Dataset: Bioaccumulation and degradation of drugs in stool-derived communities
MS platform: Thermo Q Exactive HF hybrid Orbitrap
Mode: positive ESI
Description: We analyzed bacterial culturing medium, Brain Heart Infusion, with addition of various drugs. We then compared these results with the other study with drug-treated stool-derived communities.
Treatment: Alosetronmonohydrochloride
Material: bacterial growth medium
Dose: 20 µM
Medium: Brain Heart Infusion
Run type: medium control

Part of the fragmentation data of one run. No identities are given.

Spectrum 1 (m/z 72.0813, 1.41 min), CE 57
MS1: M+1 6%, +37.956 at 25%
{Peak: 53.0391 / 6; Peak: 55.0548 / 100; Peak: 56.0500 / 11; Peak: 57.0579 / 45; Peak: 72.0813 / 75}

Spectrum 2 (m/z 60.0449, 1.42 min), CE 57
{Peak: 60.0449 / 100; Peak: 60.0814 / 3}

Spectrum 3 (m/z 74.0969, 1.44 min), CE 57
{Peak: 56.0500 / 1; Peak: 58.0656 / 6; Peak: 59.0734 / 3; Peak: 74.0969 / 100}

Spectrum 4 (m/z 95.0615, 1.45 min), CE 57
{Peak: 50.8035 / 20; Peak: 74.6703 / 19; Peak: 88.7025 / 17; Peak: 95.0609 / 100}

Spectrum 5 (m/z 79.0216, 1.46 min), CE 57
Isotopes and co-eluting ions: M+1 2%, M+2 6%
{Peak: 61.0112 / 23; Peak: 62.0191 / 8; Peak: 62.9905 / 4; Peak: 63.9983 / 100; Peak: 79.0217 / 98}

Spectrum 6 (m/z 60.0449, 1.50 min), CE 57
{Peak: 60.0450 / 100; Peak: 60.0812 / 3}

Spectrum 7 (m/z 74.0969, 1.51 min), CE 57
{Peak: 56.0501 / 1; Peak: 57.0705 / 1; Peak: 58.0657 / 8; Peak: 59.0735 / 5; Peak: 74.0969 / 100}

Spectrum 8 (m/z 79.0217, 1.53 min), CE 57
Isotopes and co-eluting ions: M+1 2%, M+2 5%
{Peak: 61.0112 / 24; Peak: 62.0191 / 7; Peak: 62.9905 / 4; Peak: 63.9983 / 100; Peak: 79.0217 / 92}

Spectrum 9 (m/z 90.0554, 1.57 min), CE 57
{Peak: 71.7652 / 89; Peak: 90.0552 / 100}

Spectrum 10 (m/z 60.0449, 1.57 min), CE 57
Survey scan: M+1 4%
{Peak: 60.0450 / 100; Peak: 60.0673 / 1; Peak: 60.0814 / 3}

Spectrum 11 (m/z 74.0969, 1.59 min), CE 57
{Peak: 56.0501 / 1; Peak: 57.0706 / 1; Peak: 64.4340 / 1; Peak: 74.0970 / 100}

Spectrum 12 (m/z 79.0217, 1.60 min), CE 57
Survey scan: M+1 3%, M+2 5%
{Peak: 61.0112 / 23; Peak: 62.0191 / 6; Peak: 62.9905 / 4; Peak: 63.9983 / 100; Peak: 79.0217 / 93}

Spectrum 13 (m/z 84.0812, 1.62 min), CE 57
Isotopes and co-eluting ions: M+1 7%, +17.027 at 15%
{Peak: 55.0547 / 4; Peak: 56.0501 / 32; Peak: 67.0546 / 6; Peak: 84.0813 / 100}

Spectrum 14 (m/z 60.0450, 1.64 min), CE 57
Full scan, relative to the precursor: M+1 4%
{Peak: 60.0450 / 100; Peak: 60.0814 / 3}

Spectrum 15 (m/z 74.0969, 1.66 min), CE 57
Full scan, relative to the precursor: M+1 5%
{Peak: 56.0500 / 1; Peak: 57.0705 / 11; Peak: 74.0970 / 100}

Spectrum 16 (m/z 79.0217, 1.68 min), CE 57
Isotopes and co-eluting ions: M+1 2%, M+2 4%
{Peak: 61.0112 / 23; Peak: 62.0190 / 7; Peak: 62.9905 / 4; Peak: 63.9983 / 100; Peak: 79.0217 / 94}

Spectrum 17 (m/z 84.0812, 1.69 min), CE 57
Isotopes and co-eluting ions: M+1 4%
{Peak: 55.0547 / 4; Peak: 56.0501 / 40; Peak: 67.0549 / 4; Peak: 69.0578 / 6; Peak: 84.0812 / 100}

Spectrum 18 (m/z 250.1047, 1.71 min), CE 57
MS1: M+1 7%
{Peak: 86.0716 / 2; Peak: 114.0664 / 100; Peak: 207.9917 / 3}

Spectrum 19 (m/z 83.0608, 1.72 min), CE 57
{Peak: 55.0548 / 1; Peak: 56.0501 / 10; Peak: 83.0608 / 100}

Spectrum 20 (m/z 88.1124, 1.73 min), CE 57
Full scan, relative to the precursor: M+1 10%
{Peak: 50.0589 / 2; Peak: 57.0451 / 2; Peak: 60.0814 / 3; Peak: 67.0459 / 2; Peak: 70.0656 / 4; Peak: 88.1125 / 100}

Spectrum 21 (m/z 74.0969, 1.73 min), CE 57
{Peak: 56.0500 / 2; Peak: 57.0340 / 1; Peak: 57.0705 / 13; Peak: 64.8953 / 1; Peak: 74.0969 / 100}

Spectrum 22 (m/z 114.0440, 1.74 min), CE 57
{Peak: 62.0748 / 6; Peak: 72.0449 / 22; Peak: 86.0718 / 100; Peak: 104.0822 / 17}

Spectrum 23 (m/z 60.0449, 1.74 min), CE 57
{Peak: 60.0450 / 100; Peak: 60.0813 / 29}

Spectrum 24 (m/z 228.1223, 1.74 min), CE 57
{Peak: 86.0718 / 3; Peak: 114.0664 / 100; Peak: 115.0704 / 72}

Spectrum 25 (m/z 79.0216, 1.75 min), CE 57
{Peak: 61.0112 / 23; Peak: 62.0190 / 7; Peak: 62.9905 / 4; Peak: 63.9983 / 100; Peak: 79.0217 / 97}

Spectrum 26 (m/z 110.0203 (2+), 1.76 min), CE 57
{Peak: 57.3226 / 10; Peak: 67.0422 / 12; Peak: 71.2799 / 10; Peak: 72.9379 / 13; Peak: 87.0045 / 100; Peak: 96.0091 / 19; Peak: 98.5123 / 13; Peak: 103.0963 / 13; Peak: 113.9642 / 47; Peak: 131.9742 / 25; Peak: 159.0737 / 12}

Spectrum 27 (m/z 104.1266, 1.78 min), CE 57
{Peak: 58.0657 / 23; Peak: 59.0735 / 5; Peak: 60.0814 / 100}

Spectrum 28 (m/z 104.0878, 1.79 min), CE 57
{Peak: 58.0657 / 22; Peak: 59.0735 / 5; Peak: 60.0813 / 100}

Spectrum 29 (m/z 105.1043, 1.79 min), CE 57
{Peak: 58.0657 / 13; Peak: 59.0690 / 22; Peak: 60.0814 / 67; Peak: 61.0847 / 100}

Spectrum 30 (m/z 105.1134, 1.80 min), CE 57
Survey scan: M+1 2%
{Peak: 58.0657 / 3; Peak: 59.0690 / 4; Peak: 60.0814 / 13; Peak: 61.0847 / 18; Peak: 105.1107 / 100}
